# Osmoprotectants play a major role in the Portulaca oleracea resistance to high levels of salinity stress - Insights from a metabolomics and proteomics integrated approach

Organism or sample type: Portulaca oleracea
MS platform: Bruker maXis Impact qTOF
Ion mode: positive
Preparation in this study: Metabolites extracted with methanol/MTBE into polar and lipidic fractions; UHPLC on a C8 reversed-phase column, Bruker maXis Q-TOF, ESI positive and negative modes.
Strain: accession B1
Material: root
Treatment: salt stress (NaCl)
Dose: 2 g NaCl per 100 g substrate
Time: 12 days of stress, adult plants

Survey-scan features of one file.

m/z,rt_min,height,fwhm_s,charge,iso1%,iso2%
659.5,15.69,1.4e3,6,-,-,-
245.1,15.70,1.7e3,8,-,-,-
644.5,15.71,2.0e3,5,-,-,-
527.4,15.71,2.1e3,7,-,-,-
144.0,15.71,1.9e3,2,-,-,-
242.2,15.71,1.4e3,4,-,-,-
150.1,15.72,2.0e3,53,-,-,-
655.3,15.73,1.9e3,4,-,-,-
194.1,15.73,2.1e3,19,-,-,-
503.3,15.73,1.3e3,4,-,-,-
569.4,15.74,2.0e3,16,-,-,-
574.4,15.74,1.4e3,3,-,-,-
568.3,15.74,1.2e3,4,-,-,-
226.2,15.74,1.5e3,5,-,-,-
605.4,15.75,2.0e3,6,-,-,-
349.2,15.75,1.6e3,13,-,-,-
532.4,15.75,1.4e3,3,-,-,-
679.4,15.75,1.1e3,5,-,-,-
607.4,15.75,1.6e3,4,-,-,-
563.3,15.75,1.6e3,2,-,-,-
620.4,15.75,1.3e3,3,-,-,-
474.3,15.77,1.8e3,2,-,-,-
435.2,15.77,1.6e3,7,-,-,-
518.3,15.78,1.9e3,4,-,-,-
533.3,15.78,1.7e3,4,-,-,-
576.4,15.78,1.4e3,5,-,-,-
186.0,15.78,1.2e3,6,-,-,-
435.3,15.78,1.4e3,3,-,-,-
228.2,15.78,1.2e3,5,-,-,-
573.9,15.79,1.5e3,5,-,-,-
401.3,15.79,2.1e3,3,-,-,-
393.3,15.79,1.8e3,4,-,-,-
480.2,15.79,1.2e3,2,-,-,-
527.4,15.80,2.5e3,8,-,-,-
569.4,15.80,1.9e3,19,-,-,-
169.0,15.80,1.8e3,4,-,-,-
532.4,15.80,1.7e3,3,-,-,-
640.4,15.80,1.6e3,10,-,-,-
451.4,15.80,1.9e3,5,-,-,-
408.3,15.80,1.8e3,3,-,-,-
